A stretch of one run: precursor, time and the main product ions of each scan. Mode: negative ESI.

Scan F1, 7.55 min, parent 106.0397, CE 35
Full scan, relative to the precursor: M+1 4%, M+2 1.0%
59.9953 (130), 64.0181 (103), 65.0133 (160), 74.0757 (16), 106.0398 (999)

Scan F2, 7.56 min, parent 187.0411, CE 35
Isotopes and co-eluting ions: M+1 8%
61.9871 (999), 96.0262 (185), 97.0781 (154), 102.0547 (424), 121.0507 (410), 122.0540 (218), 122.9202 (149), 125.0959 (271), 133.0398 (327), 145.0511 (238), 147.1583 (137), 160.0506 (655)

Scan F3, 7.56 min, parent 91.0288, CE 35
50.0024 (199), 59.0573 (10), 59.9660 (27), 64.0181 (64), 65.0134 (15), 74.9384 (10), 74.9895 (204), 75.9610 (25), 91.0289 (999)

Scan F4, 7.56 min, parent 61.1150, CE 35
60.9919 (999)

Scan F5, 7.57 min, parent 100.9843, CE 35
50.9714 (120), 54.0701 (107), 56.9946 (616), 58.0285 (256), 60.9918 (316), 74.9925 (999), 83.9508 (140)

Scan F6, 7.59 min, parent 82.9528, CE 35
66.9579 (48), 68.0002 (6), 82.9529 (999)

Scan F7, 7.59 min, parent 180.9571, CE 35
61.9871 (26), 74.9925 (999), 80.9155 (44), 95.9747 (26), 140.9645 (488), 158.9752 (148), 180.9569 (41)

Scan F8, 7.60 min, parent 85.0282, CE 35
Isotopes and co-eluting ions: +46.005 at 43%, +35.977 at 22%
62.9637 (91), 68.9550 (492), 85.0282 (999)

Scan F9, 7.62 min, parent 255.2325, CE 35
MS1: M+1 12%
219.9621 (6), 255.2326 (999)

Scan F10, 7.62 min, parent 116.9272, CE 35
57.0333 (8), 71.0490 (11), 73.0282 (14), 90.0085 (38), 99.9245 (187), 116.9273 (999)

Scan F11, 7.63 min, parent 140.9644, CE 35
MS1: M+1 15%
63.9613 (65), 74.9926 (999), 75.9934 (25), 93.0334 (24), 96.9589 (33), 140.9645 (23)

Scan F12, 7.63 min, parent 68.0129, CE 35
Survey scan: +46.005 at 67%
50.0024 (303), 55.9968 (10), 65.9973 (19), 68.0129 (999)

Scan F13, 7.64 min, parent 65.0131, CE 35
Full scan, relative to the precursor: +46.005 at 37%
64.0055 (18), 64.9690 (11), 64.9786 (13), 65.0133 (999)

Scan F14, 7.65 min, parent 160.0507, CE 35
58.0286 (185), 61.9871 (999), 65.0133 (164), 65.9974 (37), 75.9933 (48), 78.9176 (109), 80.9156 (261), 91.0290 (79), 116.0706 (33), 118.0400 (32), 118.0498 (180), 133.0396 (109), 133.0457 (27), 133.0509 (140), 133.0592 (40), 142.0500 (52), 143.8545 (27), 160.0507 (87)

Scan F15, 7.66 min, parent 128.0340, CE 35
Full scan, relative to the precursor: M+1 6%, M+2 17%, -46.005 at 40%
79.9561 (65), 82.0286 (24), 84.0443 (21), 128.0343 (999)

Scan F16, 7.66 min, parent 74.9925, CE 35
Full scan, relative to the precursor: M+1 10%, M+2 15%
59.9661 (19), 74.9925 (999)

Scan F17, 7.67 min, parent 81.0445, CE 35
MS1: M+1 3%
64.0180 (40), 65.0133 (184), 76.0141 (6), 76.0990 (6), 81.0445 (999)

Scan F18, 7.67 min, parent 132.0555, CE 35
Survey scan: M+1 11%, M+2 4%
59.0232 (31), 64.0180 (90), 65.0133 (112), 67.0289 (682), 77.0132 (73), 81.0446 (211), 91.0289 (999), 93.0000 (57), 105.0445 (288), 132.0556 (989)

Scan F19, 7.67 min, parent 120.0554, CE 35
52.9657 (18), 59.0871 (25), 61.9871 (137), 72.0788 (18), 79.1058 (22), 120.0555 (999)

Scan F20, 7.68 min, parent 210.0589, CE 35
61.9871 (47), 63.9612 (130), 64.9690 (125), 92.0493 (89), 124.9902 (47), 141.0005 (649), 146.0962 (17), 156.0115 (587), 156.0556 (17), 183.0667 (41), 210.0589 (999)

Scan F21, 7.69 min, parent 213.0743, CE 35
63.9612 (100), 64.9690 (204), 65.9684 (18), 66.9649 (7), 92.0493 (30), 93.0527 (32), 136.0427 (23), 137.0464 (15), 141.0005 (32), 142.0041 (45), 146.0967 (8), 147.0998 (76), 148.1123 (13), 149.1155 (119), 156.0114 (13), 157.0152 (23), 213.0780 (999)

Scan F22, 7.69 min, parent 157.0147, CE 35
63.9612 (13), 65.0133 (62), 74.9925 (203), 78.9720 (60), 79.9799 (52), 89.0132 (32), 90.9701 (619), 91.0287 (23), 92.0493 (156), 93.0526 (602), 93.9591 (13), 113.0595 (14), 115.0290 (64), 130.0399 (205), 133.9839 (25), 134.9719 (14), 157.0151 (999)

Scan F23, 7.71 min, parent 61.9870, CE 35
61.9871 (999), 61.9951 (157)

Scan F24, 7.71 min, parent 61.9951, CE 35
61.9871 (999), 61.9951 (158)

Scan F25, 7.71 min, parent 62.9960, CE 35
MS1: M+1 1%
60.9919 (7), 62.9961 (999)

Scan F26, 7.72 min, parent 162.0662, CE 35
56.9946 (999), 61.9871 (213), 65.0132 (85), 66.0086 (47), 75.0077 (36), 78.9176 (35), 81.0445 (62), 82.0398 (198), 95.0602 (65), 111.9414 (32), 120.0437 (115), 120.0554 (113), 121.0508 (814), 122.0713 (40), 122.9663 (400), 135.0442 (45), 136.0506 (195), 140.9772 (268), 145.0498 (32)

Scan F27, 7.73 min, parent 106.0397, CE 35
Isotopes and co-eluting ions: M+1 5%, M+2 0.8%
59.9953 (91), 64.0180 (100), 65.0133 (161), 103.9190 (16), 106.0398 (999)

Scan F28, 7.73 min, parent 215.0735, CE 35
61.9871 (8), 64.9691 (6), 65.9570 (97), 66.9648 (211), 74.9925 (11), 81.9515 (6), 92.0494 (27), 93.0527 (29), 132.9830 (11), 138.0385 (27), 139.0419 (20), 142.9965 (26), 143.9999 (58), 144.0077 (38), 147.0999 (81), 148.9609 (35), 149.1154 (132), 151.1220 (7), 153.1276 (6), 158.0075 (14), 159.0108 (21), 171.0191 (7), 171.1015 (6), 172.0026 (7), 174.9398 (13), 189.0293 (6), 192.9508 (7), 196.9241 (9), 215.0735 (999)

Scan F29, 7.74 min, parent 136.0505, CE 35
63.9612 (486), 64.0178 (334), 96.0320 (283), 118.0399 (615), 136.0506 (999)

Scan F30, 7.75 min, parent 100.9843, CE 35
56.9945 (481), 58.0285 (252), 60.9918 (255), 69.0292 (95), 72.8924 (99), 74.9926 (999), 76.0735 (110)

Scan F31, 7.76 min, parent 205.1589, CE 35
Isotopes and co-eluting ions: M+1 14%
56.9945 (36), 59.9840 (8), 61.9871 (20), 72.9685 (5), 107.0350 (29), 161.0599 (6), 164.9705 (11), 166.0535 (44), 189.1280 (6), 205.1592 (999)

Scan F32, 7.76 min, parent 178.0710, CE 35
56.9946 (136), 60.9919 (611), 61.9871 (999), 78.9176 (405), 79.9560 (126), 80.9155 (410), 110.1498 (113), 119.0239 (141), 124.8307 (108), 160.0612 (124)

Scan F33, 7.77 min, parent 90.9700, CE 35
50.0024 (407), 59.0126 (19), 59.9661 (73), 64.0181 (101), 65.0133 (32), 74.9895 (393), 75.9611 (50), 90.9701 (999)

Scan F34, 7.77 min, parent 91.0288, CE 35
50.0024 (238), 59.9660 (40), 64.0181 (51), 65.0132 (18), 74.9895 (216), 75.9610 (30), 91.0289 (999)

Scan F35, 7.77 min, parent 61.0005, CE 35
60.9918 (999)

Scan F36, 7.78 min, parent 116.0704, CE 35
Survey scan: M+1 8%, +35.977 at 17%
59.9840 (117), 64.0547 (83), 65.0133 (154), 71.0343 (80), 75.9817 (100), 89.0134 (442), 98.0235 (97), 99.9245 (954), 116.0705 (999)

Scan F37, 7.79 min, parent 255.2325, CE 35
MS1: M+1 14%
255.2327 (999)

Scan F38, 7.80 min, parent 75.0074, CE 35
59.9661 (999)

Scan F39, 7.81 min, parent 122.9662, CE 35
56.9946 (156), 58.0286 (175), 59.9842 (78), 64.0180 (120), 65.0133 (117), 68.0404 (68), 76.0265 (69), 79.9561 (222), 81.0446 (999), 82.0285 (416), 94.9795 (150), 95.0125 (80), 96.0443 (109)

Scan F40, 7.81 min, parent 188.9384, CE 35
56.9946 (913), 59.9841 (223), 61.9871 (82), 65.0133 (119), 73.0284 (70), 74.9925 (73), 80.9948 (88), 82.0397 (71), 102.0547 (79), 103.0581 (110), 105.0449 (70), 106.0398 (248), 120.0556 (116), 122.9489 (68), 132.9835 (153), 147.0430 (77), 147.0668 (236), 148.0507 (77), 148.9609 (537), 160.1658 (59), 162.0661 (172), 170.9743 (78), 171.0652 (75), 188.9387 (999)

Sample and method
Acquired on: Q Exactive
This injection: treatment: unamended control (no labelled homarine); latitude and longitude as deposited: 48.15 N, 123.01 W; time: 0 hours; setting: Puget Sound seawater, 8 m depth, summer; method: HILIC negative mode DDA; material: marine particulate matter on filter
Data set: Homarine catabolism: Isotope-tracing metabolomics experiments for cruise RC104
